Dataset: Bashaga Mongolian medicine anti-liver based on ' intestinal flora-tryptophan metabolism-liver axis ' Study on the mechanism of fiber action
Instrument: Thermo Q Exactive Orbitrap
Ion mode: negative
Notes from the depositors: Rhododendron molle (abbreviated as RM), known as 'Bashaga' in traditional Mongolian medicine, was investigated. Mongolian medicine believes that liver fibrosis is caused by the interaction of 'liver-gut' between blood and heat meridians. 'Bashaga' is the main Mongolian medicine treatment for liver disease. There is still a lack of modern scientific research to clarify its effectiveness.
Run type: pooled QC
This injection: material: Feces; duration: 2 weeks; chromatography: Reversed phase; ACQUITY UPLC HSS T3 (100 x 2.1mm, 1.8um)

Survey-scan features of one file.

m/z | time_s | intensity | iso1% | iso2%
500.2780 | 397 | 1.3e5 | - | -
501.3219 | 397 | 7.5e4 | - | -
371.1899 | 397 | 6.2e4 | - | -
489.3587 | 397 | 5.9e4 | - | -
685.3636 | 397 | 4.0e4 | - | -
127.8690 | 397 | 3.5e4 | - | -
241.9113 | 397 | 3.2e4 | - | -
316.8694 | 397 | 2.9e4 | - | -
299.7303 | 397 | 2.9e4 | - | -
220.8339 | 397 | 2.8e4 | - | -
453.3008 | 399 | 3.7e5 | - | -
149.9120 | 399 | 2.6e5 | - | -
415.2702 | 399 | 2.0e5 | - | -
723.3798 | 399 | 1.7e5 | 35 | -
614.3305 | 399 | 1.4e5 | - | -
333.2071 | 399 | 1.3e5 | - | -
495.3326 | 399 | 1.1e5 | 32 | -
322.8506 | 399 | 5.8e4 | - | -
635.4154 | 399 | 3.7e4 | - | -
287.7984 | 399 | 3.4e4 | - | -
636.2036 | 399 | 2.7e4 | - | -
324.8459 | 401 | 4.4e5 | - | -
144.9222 | 401 | 2.6e5 | - | -
433.2956 | 401 | 2.5e5 | - | -
526.3150 | 401 | 2.2e5 | - | -
511.2728 | 401 | 6.0e4 | - | -
182.8958 | 401 | 5.2e4 | - | -
279.8608 | 401 | 5.1e4 | - | -
472.8333 | 401 | 4.1e4 | - | -
215.8680 | 401 | 3.9e4 | - | -
525.2863 | 401 | 3.8e4 | - | -
350.8674 | 401 | 2.5e4 | - | -
285.2070 | 404 | 4.5e5 | - | -
588.3299 | 404 | 3.3e5 | - | -
485.3271 | 404 | 2.8e5 | - | -
515.3044 | 404 | 1.7e5 | 33 | -
117.9178 | 404 | 2.8e4 | - | -
194.9235 | 404 | 2.5e4 | - | -
174.9326 | 404 | 2.4e4 | - | -
457.3320 | 406 | 4.5e5 | 29 | -
449.3270 | 406 | 3.9e5 | 22 | -
554.1234 | 406 | 3.5e5 | - | -
434.2674 | 406 | 3.4e5 | - | -
603.2624 | 406 | 2.6e5 | - | -
643.3229 | 406 | 2.4e5 | - | -
500.2785 | 406 | 2.3e5 | 27 | -
135.8936 | 406 | 2.0e5 | - | -
521.2938 | 406 | 1.6e5 | 46 | -
265.2172 | 406 | 1.5e5 | - | -
347.2228 | 406 | 1.4e5 | - | -
639.4469 | 406 | 1.2e5 | - | -
477.3582 | 406 | 1.2e5 | - | -
576.2039 | 406 | 9.6e4 | - | -
526.2869 | 406 | 9.5e4 | - | -
634.2464 | 406 | 9.0e4 | - | -
459.3115 | 406 | 8.6e4 | - | -
203.7983 | 406 | 8.5e4 | - | -
637.4317 | 406 | 7.0e4 | - | -
479.2471 | 406 | 6.9e4 | - | -
503.3382 | 406 | 6.8e4 | - | -
509.3478 | 406 | 6.1e4 | - | -
735.4432 | 406 | 6.0e4 | - | -
465.3220 | 406 | 5.6e4 | - | -
134.8957 | 406 | 4.5e4 | - | -
534.1918 | 408 | 5.0e5 | - | -
429.2582 | 408 | 3.5e5 | - | -
508.1998 | 408 | 3.0e5 | - | -
487.1019 | 408 | 2.8e5 | - | -
537.2153 | 408 | 2.4e5 | - | -
539.2160 | 408 | 2.0e5 | - | -
536.2072 | 408 | 1.8e5 | - | -
559.1968 | 408 | 1.6e5 | - | -
216.0125 | 408 | 1.4e5 | - | -
209.0658 | 408 | 2.5e4 | - | -
136.8904 | 410 | 5.1e5 | - | -
523.3095 | 410 | 3.1e5 | 29 | -
392.1689 | 410 | 2.6e5 | - | -
407.1161 | 410 | 1.8e5 | - | -
459.3478 | 410 | 1.6e5 | - | -
390.1139 | 410 | 1.4e5 | - | -
337.2055 | 410 | 1.4e5 | - | -
375.1787 | 410 | 1.3e5 | - | -
515.3584 | 410 | 8.3e4 | - | -
190.0137 | 410 | 7.9e4 | - | -
385.2231 | 410 | 5.6e4 | - | -
511.3086 | 410 | 3.4e4 | - | -
435.2744 | 412 | 4.2e5 | 24 | -
910.6161 | 412 | 4.1e5 | 62 | -
457.2571 | 412 | 3.1e5 | - | -
313.2382 | 412 | 2.8e5 | 19 | -
277.1805 | 412 | 1.7e5 | - | -
427.2429 | 412 | 7.8e4 | - | -
612.3298 | 412 | 7.8e4 | - | -
559.3124 | 412 | 7.1e4 | - | -
453.3221 | 412 | 4.9e4 | - | -
423.3113 | 412 | 4.7e4 | - | -
699.3800 | 414 | 4.2e5 | 30 | -
293.2121 | 414 | 2.6e5 | 17 | -
554.3014 | 414 | 2.1e5 | - | -
504.3095 | 414 | 2.1e5 | 32 | -
632.3173 | 414 | 1.9e5 | - | -
664.2554 | 414 | 1.3e5 | - | -
710.2598 | 414 | 1.2e5 | - | -
636.2599 | 414 | 8.6e4 | - | -
305.8605 | 414 | 8.2e4 | - | -
168.9304 | 414 | 6.2e4 | - | -
480.7933 | 414 | 5.4e4 | - | -
192.9319 | 414 | 4.3e4 | - | -
660.7081 | 414 | 3.4e4 | - | -
461.3271 | 417 | 3.3e5 | - | -
484.7892 | 417 | 4.9e4 | - | -
363.2541 | 417 | 4.6e4 | - | -
551.3040 | 417 | 3.8e4 | - | -
483.7910 | 417 | 3.5e4 | - | -
539.3017 | 417 | 2.3e4 | - | -
309.2070 | 419 | 5.4e5 | 21 | -
422.2676 | 419 | 3.4e5 | 27 | -
149.9120 | 419 | 2.2e5 | - | -
450.2625 | 419 | 1.3e5 | - | -
464.2780 | 419 | 7.8e4 | - | -
459.3112 | 419 | 6.9e4 | - | -
260.8627 | 419 | 3.0e4 | - | -
116.0240 | 419 | 2.6e4 | - | -
211.9206 | 419 | 2.5e4 | - | -
126.8797 | 419 | 2.5e4 | - | -
324.8459 | 421 | 5.3e5 | - | -
213.9159 | 421 | 3.8e5 | - | -
239.9031 | 421 | 2.7e5 | - | -
297.8270 | 421 | 1.7e5 | - | -
180.8987 | 421 | 1.7e5 | - | -
342.8438 | 421 | 1.2e5 | - | -
487.3063 | 421 | 8.4e4 | - | -
543.2578 | 421 | 8.1e4 | - | -
322.8506 | 421 | 7.0e4 | - | -
292.8688 | 421 | 6.8e4 | - | -
306.8682 | 421 | 6.5e4 | - | -
341.8358 | 421 | 6.0e4 | - | -
263.8660 | 421 | 5.7e4 | - | -
421.7966 | 421 | 5.7e4 | - | -
341.2332 | 421 | 5.6e4 | - | -
420.8409 | 421 | 5.2e4 | - | -
316.8145 | 421 | 3.8e4 | - | -
197.9095 | 421 | 3.6e4 | - | -
621.4361 | 421 | 3.2e4 | - | -
466.8158 | 421 | 3.0e4 | - | -
362.7837 | 421 | 2.8e4 | - | -
457.3327 | 423 | 3.4e5 | 35 | -
601.2465 | 423 | 3.2e5 | 39 | -
415.2812 | 423 | 3.1e5 | - | -
392.2628 | 423 | 2.3e5 | - | -
616.1574 | 423 | 1.6e5 | 30 | 93
370.8386 | 423 | 8.2e4 | - | -
363.2210 | 423 | 6.2e4 | - | -
463.3427 | 423 | 5.8e4 | - | -
557.2727 | 423 | 4.9e4 | - | -
396.7882 | 423 | 4.2e4 | - | -
134.0460 | 423 | 3.4e4 | - | -
496.7887 | 423 | 2.9e4 | - | -
511.3635 | 423 | 2.7e4 | - | -
348.8588 | 423 | 2.4e4 | - | -
295.2276 | 425 | 4.2e5 | 19 | -
489.3222 | 425 | 1.5e5 | - | -
501.3221 | 425 | 1.2e5 | - | -
237.1491 | 425 | 1.1e5 | - | -
441.3007 | 425 | 9.1e4 | - | -
455.2474 | 425 | 7.7e4 | - | -
526.2911 | 425 | 4.1e4 | - | -
287.7983 | 425 | 3.2e4 | - | -
275.9056 | 425 | 3.2e4 | - | -
125.8977 | 425 | 3.0e4 | - | -
246.8637 | 425 | 2.6e4 | - | -
139.8716 | 425 | 2.4e4 | - | -
521.2938 | 428 | 1.4e5 | - | -
484.2729 | 428 | 1.4e5 | - | -
525.2891 | 428 | 5.2e4 | - | -
404.8459 | 428 | 5.0e4 | - | -
337.2383 | 428 | 4.3e4 | - | -
552.3311 | 428 | 4.1e4 | - | -
389.2359 | 428 | 3.5e4 | - | -
232.8582 | 428 | 3.4e4 | - | -
279.8481 | 428 | 3.3e4 | - | -
182.9184 | 428 | 3.0e4 | - | -
242.8870 | 428 | 2.8e4 | - | -
129.0181 | 428 | 2.5e4 | - | -
138.0185 | 428 | 2.5e4 | - | -
540.3304 | 430 | 4.4e5 | - | -
482.2519 | 430 | 4.4e5 | 21 | -
349.8668 | 430 | 1.7e5 | - | -
481.2627 | 430 | 1.2e5 | - | -
498.7836 | 430 | 1.1e5 | - | -
379.2852 | 430 | 1.1e5 | - | -
196.9256 | 430 | 1.0e5 | - | -
240.9016 | 430 | 1.0e5 | - | -
314.8173 | 430 | 9.3e4 | - | -
457.2969 | 430 | 5.6e4 | - | -
145.9406 | 430 | 5.3e4 | - | -
499.7803 | 430 | 4.3e4 | - | -
333.8589 | 430 | 4.0e4 | - | -
613.3780 | 430 | 3.4e4 | - | -
217.8650 | 430 | 3.1e4 | - | -
406.7928 | 430 | 3.0e4 | - | -
363.8760 | 430 | 2.4e4 | - | -
433.3318 | 432 | 4.3e5 | 31 | -
461.3270 | 432 | 2.7e5 | 36 | -
297.7330 | 432 | 1.4e5 | - | -
537.3241 | 432 | 1.3e5 | 21 | -
341.2695 | 432 | 7.4e4 | - | -
527.3036 | 432 | 5.4e4 | - | -
178.9227 | 432 | 4.4e4 | - | -
158.9774 | 432 | 4.1e4 | - | -
205.9225 | 432 | 4.1e4 | - | -
480.3404 | 432 | 3.7e4 | - | -
191.1069 | 432 | 2.6e4 | - | -
153.8674 | 434 | 4.6e5 | - | -
193.8147 | 434 | 3.9e5 | - | -
132.8989 | 434 | 3.9e5 | - | -
510.2366 | 434 | 3.7e5 | - | -
135.9697 | 434 | 3.6e5 | - | -
161.9125 | 434 | 3.5e5 | - | -
540.3015 | 434 | 3.3e5 | - | -
277.1443 | 434 | 3.2e5 | - | -
595.1842 | 434 | 3.1e5 | - | -
137.8906 | 434 | 3.0e5 | - | -
155.8645 | 434 | 2.6e5 | - | -
699.3797 | 434 | 2.1e5 | - | -
592.1952 | 434 | 1.8e5 | - | -
176.8359 | 434 | 1.8e5 | - | -
599.2317 | 434 | 1.7e5 | - | -
164.8350 | 434 | 1.6e5 | - | -
196.8104 | 434 | 1.6e5 | - | -
605.2439 | 434 | 1.6e5 | - | -
293.2486 | 434 | 1.5e5 | - | -
371.1527 | 434 | 1.2e5 | - | -
716.3695 | 434 | 1.2e5 | - | -
171.0190 | 434 | 1.2e5 | - | -
491.3372 | 434 | 1.1e5 | - | -
513.2852 | 434 | 9.6e4 | - | -
521.3481 | 434 | 8.9e4 | - | -
203.7982 | 434 | 8.3e4 | - | -
221.0813 | 434 | 8.2e4 | - | -
493.3169 | 434 | 8.2e4 | - | -
193.0862 | 434 | 7.9e4 | - | -
225.1490 | 434 | 6.9e4 | - | -
248.9213 | 434 | 6.6e4 | - | -
241.7575 | 434 | 3.6e4 | - | -
541.3739 | 434 | 3.4e4 | - | -
705.4328 | 434 | 3.4e4 | - | -
494.1061 | 434 | 3.2e4 | - | -
220.8338 | 434 | 3.1e4 | - | -
496.3352 | 434 | 3.0e4 | - | -
478.3609 | 434 | 2.9e4 | - | -
180.8301 | 434 | 2.8e4 | - | -
224.8030 | 434 | 2.4e4 | - | -
698.1324 | 436 | 2.8e5 | 18 | -
620.1899 | 436 | 2.5e5 | - | -
598.2069 | 436 | 2.4e5 | - | -
588.2533 | 436 | 1.9e5 | - | -
569.1923 | 436 | 1.9e5 | - | -
542.1734 | 436 | 1.4e5 | - | -
600.2071 | 436 | 1.2e5 | - | -
112.9979 | 436 | 8.3e4 | - | -
356.0470 | 438 | 5.3e4 | - | -
241.1805 | 438 | 5.0e4 | - | -
328.0519 | 438 | 3.3e4 | - | -
170.8699 | 438 | 3.1e4 | - | -
725.3956 | 441 | 5.0e5 | - | -
573.3787 | 441 | 1.2e5 | - | -
411.1472 | 441 | 9.6e4 | - | -
333.2047 | 441 | 8.9e4 | - | -
475.3059 | 441 | 7.9e4 | - | -
251.2013 | 441 | 5.6e4 | - | -
660.5131 | 441 | 5.4e4 | - | -
492.1094 | 441 | 4.8e4 | - | -
611.3791 | 441 | 4.0e4 | - | -
323.2225 | 443 | 5.2e5 | 24 | -
100.9520 | 443 | 4.9e4 | - | -
495.2780 | 443 | 4.4e4 | - | -
139.8716 | 443 | 3.7e4 | - | -
608.3177 | 445 | 3.8e5 | 30 | -
640.2550 | 445 | 2.2e5 | 44 | -
686.2600 | 445 | 2.1e5 | - | -
947.6097 | 445 | 1.4e5 | - | -
371.1524 | 445 | 1.4e5 | - | -
663.4107 | 445 | 1.4e5 | - | -
362.8752 | 445 | 9.5e4 | - | -
123.9007 | 445 | 9.4e4 | - | -
786.1845 | 445 | 6.7e4 | - | -
517.0828 | 445 | 6.2e4 | - | -
445.3320 | 445 | 3.9e4 | - | -
116.0241 | 445 | 3.2e4 | - | -
188.9120 | 445 | 2.7e4 | - | -
480.3094 | 447 | 5.4e5 | 19 | -
530.3018 | 447 | 3.4e5 | 30 | 31
612.2603 | 447 | 2.4e5 | 46 | -
144.9421 | 447 | 2.3e5 | - | -
188.9322 | 447 | 1.9e5 | - | -
106.0397 | 447 | 1.4e5 | - | -
424.7832 | 447 | 1.3e5 | - | -
469.2957 | 447 | 9.4e4 | - | -
147.9379 | 447 | 8.2e4 | - | -
326.8297 | 447 | 8.0e4 | - | -
191.9315 | 447 | 7.6e4 | - | -
370.8388 | 447 | 7.0e4 | - | -
146.0236 | 447 | 6.8e4 | - | -
335.8617 | 447 | 6.7e4 | - | -
484.7893 | 447 | 6.3e4 | - | -
472.8334 | 447 | 5.5e4 | - | -
552.7231 | 447 | 4.2e4 | - | -
123.0074 | 447 | 4.0e4 | - | -
396.7883 | 447 | 3.8e4 | - | -
499.3091 | 447 | 3.4e4 | - | -
328.8269 | 447 | 3.3e4 | - | -
355.8492 | 447 | 3.2e4 | - | -
259.8775 | 447 | 2.8e4 | - | -
311.1685 | 447 | 2.5e4 | - | -
129.0181 | 447 | 2.5e4 | - | -
324.8459 | 449 | 4.0e5 | - | -
471.3112 | 449 | 3.5e5 | 35 | -
580.3273 | 449 | 1.5e5 | - | -
291.1964 | 449 | 1.2e5 | - | -
315.2539 | 449 | 1.0e5 | - | -
459.3114 | 449 | 6.2e4 | - | -
505.3170 | 449 | 3.3e4 | - | -
441.1922 | 449 | 3.2e4 | - | -
515.7737 | 449 | 2.9e4 | - | -
571.7083 | 449 | 2.8e4 | - | -
211.9207 | 449 | 2.7e4 | - | -
453.3004 | 451 | 6.9e4 | - | -
476.7759 | 451 | 5.0e4 | - | -
327.1998 | 451 | 3.9e4 | - | -
279.8482 | 451 | 3.2e4 | - | -
499.7807 | 451 | 3.0e4 | - | -
250.8580 | 451 | 2.7e4 | - | -
539.3029 | 451 | 2.6e4 | - | -
233.9300 | 451 | 2.3e4 | - | -
149.9120 | 454 | 2.3e5 | - | -
481.3533 | 454 | 1.9e5 | 27 | -
537.2890 | 454 | 1.6e5 | - | -
473.3276 | 454 | 1.4e5 | - | -
659.5098 | 454 | 1.2e5 | - | -
425.2308 | 454 | 1.1e5 | - | -
583.3354 | 454 | 9.5e4 | - | -
507.3319 | 454 | 9.4e4 | - | -
477.3067 | 454 | 8.4e4 | - | -
523.3635 | 454 | 7.9e4 | - | -
361.2383 | 454 | 7.4e4 | - | -
492.7709 | 454 | 6.7e4 | - | -
522.3346 | 454 | 5.5e4 | - | -
299.2589 | 454 | 5.3e4 | - | -
404.8457 | 454 | 4.4e4 | - | -
163.0026 | 454 | 4.1e4 | - | -
295.9221 | 454 | 3.5e4 | - | -
217.8771 | 454 | 3.2e4 | - | -
188.9410 | 454 | 3.0e4 | - | -
478.3619 | 454 | 2.7e4 | - | -
429.2968 | 456 | 3.2e5 | 24 | -
395.1524 | 456 | 2.4e5 | - | -
313.2383 | 456 | 1.3e5 | - | -
143.9378 | 456 | 1.1e5 | - | -
541.0822 | 456 | 5.9e4 | - | -
561.3275 | 458 | 5.0e5 | 33 | -
543.3900 | 458 | 3.1e5 | 33 | -
153.8988 | 458 | 1.6e5 | - | -
136.9086 | 458 | 1.3e5 | - | -
251.1650 | 458 | 8.7e4 | - | -
581.3317 | 458 | 7.5e4 | - | -
199.8860 | 458 | 7.2e4 | - | -
221.8418 | 458 | 5.7e4 | - | -
239.1285 | 458 | 5.0e4 | - | -
191.9277 | 458 | 4.9e4 | - | -
421.7965 | 458 | 3.5e4 | - | -
309.8565 | 458 | 2.6e4 | - | -
309.8655 | 458 | 2.6e4 | - | -
601.2466 | 460 | 1.7e5 | 43 | -
578.2184 | 460 | 1.7e5 | - | -
624.3511 | 460 | 1.4e5 | 25 | -
240.9017 | 460 | 1.3e5 | - | -
483.3116 | 460 | 1.2e5 | - | -
501.3221 | 460 | 1.2e5 | - | -
546.2813 | 460 | 1.1e5 | - | -
343.2487 | 460 | 7.1e4 | - | -
215.8798 | 460 | 5.0e4 | - | -
563.2711 | 460 | 4.9e4 | - | -
557.4413 | 460 | 4.8e4 | - | -
225.9262 | 460 | 4.1e4 | - | -
163.9125 | 460 | 4.0e4 | - | -
565.3724 | 460 | 3.8e4 | - | -
275.9058 | 460 | 3.6e4 | - | -
434.3353 | 460 | 3.3e4 | - | -
519.3323 | 460 | 3.2e4 | - | -
326.8463 | 460 | 2.9e4 | - | -
277.1806 | 460 | 2.5e4 | - | -
725.3958 | 462 | 1.7e5 | 37 | -
504.2705 | 462 | 1.6e5 | - | -
289.1808 | 462 | 1.4e5 | - | -
417.3006 | 462 | 5.4e4 | - | -
489.3218 | 462 | 4.7e4 | - | -
179.9354 | 462 | 2.8e4 | - | -
269.9063 | 462 | 2.3e4 | - | -
478.3235 | 462 | 2.3e4 | - | -
